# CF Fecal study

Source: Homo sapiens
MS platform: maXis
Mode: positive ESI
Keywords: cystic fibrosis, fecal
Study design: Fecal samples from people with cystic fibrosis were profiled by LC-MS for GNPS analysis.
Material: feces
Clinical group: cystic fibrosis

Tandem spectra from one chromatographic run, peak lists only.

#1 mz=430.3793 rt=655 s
165.0903, 10000
123.9649, 1423
131.9615, 1289
430.3802, 1202
137.0938, 1086
144.9817, 1062
162.9693, 908
176.9974, 801
233.0623, 797
166.0936, 777
146.9792, 757
383.2127, 734
287.1791, 540
328.2087, 521
406.2234, 492
164.0808, 473
103.9565, 410
205.0325, 405

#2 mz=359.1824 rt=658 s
357.1846, 10000
359.1823, 6001
233.0569, 1135
297.1612, 992
191.0124, 765
189.0559, 721
219.0432, 707
110.0600, 698
173.0400, 601
205.0272, 574
357.2499, 543
299.1594, 525
187.0546, 440
189.0126, 432
227.0827, 427
298.3087, 409

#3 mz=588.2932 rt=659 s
301.1550, 10000
588.2938, 2415
288.1468, 2317
302.1576, 2179
299.1382, 1234
273.1225, 538
586.2744, 476

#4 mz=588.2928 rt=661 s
301.1541, 10000
302.1566, 3057
288.1466, 2432
588.2916, 2296
299.1384, 1531
135.1165, 941
105.0688, 811
289.1480, 770
109.0986, 748
263.2393, 725
586.4266, 698
171.1153, 667
243.1447, 617
201.1637, 603
586.2734, 563
304.1550, 536
145.0980, 522
306.2824, 518

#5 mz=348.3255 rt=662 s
348.3257, 10000
138.0926, 1064
149.0215, 490
112.0732, 399

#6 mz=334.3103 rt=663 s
334.3094, 10000
306.3134, 492
124.1134, 410
332.3214, 404

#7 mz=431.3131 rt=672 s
431.3116, 10000
305.2494, 607
429.3796, 563
109.1011, 468

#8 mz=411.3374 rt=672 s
411.3373, 10000
129.0919, 1941
333.2917, 1932
395.3728, 1810
109.1016, 1245
123.1201, 966
241.2200, 925
207.1482, 827
151.0848, 795
305.2916, 795
111.0801, 745
283.2599, 745
265.2502, 704
293.2489, 696
137.0750, 630
396.3708, 598
262.2208, 524

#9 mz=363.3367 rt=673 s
363.3377, 10000
293.2953, 1329
137.0706, 960
361.3251, 804
348.3096, 498
147.1179, 313
294.2933, 291
153.1018, 278
336.3529, 268
151.0851, 260
266.2809, 253
320.2771, 230
319.2682, 200
349.3174, 190

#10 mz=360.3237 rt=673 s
360.3249, 10000
293.3001, 2057
137.0684, 1687
151.0891, 1175
358.2878, 1099
348.3154, 1077
358.3616, 816
195.1353, 685

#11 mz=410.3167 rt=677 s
410.3164, 10000
151.0753, 9917
191.1068, 3860
150.0676, 2583
189.0903, 1484
165.0907, 1423
121.0977, 1368
206.1282, 1361
135.0819, 1299
152.0799, 1292
189.1659, 1021
107.0840, 1005
203.1833, 952
163.0755, 944
217.1982, 928
123.0814, 859
175.0742, 859
177.0930, 859

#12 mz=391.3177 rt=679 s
389.3518, 10000
391.3184, 6948
137.0710, 673
319.3104, 545
314.0769, 447
149.0203, 410
271.1037, 402

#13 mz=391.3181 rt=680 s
391.3180, 10000
389.3538, 1550
149.0275, 221
319.3230, 211
167.0368, 178

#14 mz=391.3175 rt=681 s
391.3175, 10000
389.3500, 1617
149.0252, 742
389.3045, 518
313.1949, 511

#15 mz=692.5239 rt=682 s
412.2830, 10000
413.2896, 3052
159.1170, 2510
337.2528, 2234
692.5208, 2191
319.2423, 1945
147.1137, 1207
357.2776, 1113
225.1616, 1107
161.1306, 1034
160.1189, 998
414.2893, 955
550.4993, 933
213.1662, 911
185.1349, 897
338.2539, 810
209.1288, 788
199.1503, 723

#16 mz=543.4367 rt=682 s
271.2634, 10000
543.4374, 4697
272.2677, 2371
540.4186, 917
541.4113, 840
135.1146, 723
273.2718, 633
539.4163, 620
541.5364, 588
117.0882, 446
121.1005, 433
103.0758, 414

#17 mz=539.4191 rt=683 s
271.2632, 10000
539.4172, 2472
272.2664, 1230
536.5762, 750
117.0910, 491
479.3975, 431
282.2799, 415
537.5781, 413

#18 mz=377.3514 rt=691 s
377.3517, 10000
375.3441, 2212
348.3091, 1675
374.3374, 933
307.3062, 786
139.0877, 706
249.1944, 698
151.0847, 478

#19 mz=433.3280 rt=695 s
433.3280, 10000
317.2421, 802
165.0943, 555
431.3810, 510
393.2901, 285
221.1545, 251
414.2911, 247

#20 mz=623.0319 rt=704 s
623.0303, 10000
540.0062, 7627
558.0181, 4372
393.9690, 3801
477.9924, 3732
621.4500, 2784
415.9701, 2346
455.9830, 2346
341.2097, 2002
475.9895, 1801
413.9803, 1789
291.9396, 1753
269.9377, 1718
395.9591, 1659
396.3475, 1504
311.9484, 1469
414.9612, 1350
351.9590, 1315

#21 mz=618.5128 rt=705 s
618.5099, 10000
615.4973, 8821
540.0045, 6990
475.9912, 6094
455.9828, 4847
477.9898, 4351
269.9341, 4093
334.2445, 3671
335.2551, 3481
616.4979, 3410
287.9448, 2870
149.1308, 2752
558.0188, 2564
291.9363, 2470
273.2583, 2399
204.9668, 2377
147.1167, 2329
341.2227, 2306

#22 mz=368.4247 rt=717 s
368.4243, 10000
366.3689, 781

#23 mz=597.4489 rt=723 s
597.4489, 10000
341.2094, 7280
342.2128, 1713
343.2115, 370

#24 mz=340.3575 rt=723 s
340.3576, 10000
338.3457, 1034
170.1516, 414
321.3121, 313
264.2338, 254
102.0894, 246
116.1082, 239

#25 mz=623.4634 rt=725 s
623.4628, 10000
341.2081, 6318
342.2136, 1400
455.9900, 727
540.0058, 652
621.3968, 555
415.9633, 484
391.9746, 369
413.9737, 361
351.9614, 346
477.9846, 338
245.9347, 320
125.9908, 303
343.2138, 292
331.9507, 280
274.9330, 278
185.9494, 275
289.9473, 275

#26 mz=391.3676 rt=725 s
391.3669, 10000
134.0957, 3276
322.2504, 1387
322.3331, 1059
321.3274, 1033
323.2607, 908
389.2455, 689
137.0735, 529
347.3071, 529

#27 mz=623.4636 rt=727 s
623.4621, 10000
341.2093, 6981
342.2117, 2361
477.9863, 1321
393.9753, 1155
475.9897, 977
540.0071, 874
558.0085, 783
435.3394, 729
413.9720, 712
457.9849, 671
329.9522, 605
415.9716, 543
290.9243, 534
131.0820, 509
455.9849, 489
414.9596, 485
351.9634, 468

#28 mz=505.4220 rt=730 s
505.4213, 10000
256.2650, 2439
165.0906, 1735
503.2759, 1714
236.2375, 1588
284.2952, 1577
490.4657, 1377
340.3643, 1041
264.2667, 925
503.3773, 831
270.2752, 662

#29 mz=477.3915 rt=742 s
477.3914, 10000
475.3201, 580
305.2482, 552

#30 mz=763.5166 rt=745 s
101.0715, 10000
725.3687, 1613
763.5111, 1198
102.1301, 816
124.0895, 478
551.3170, 459
102.0714, 433
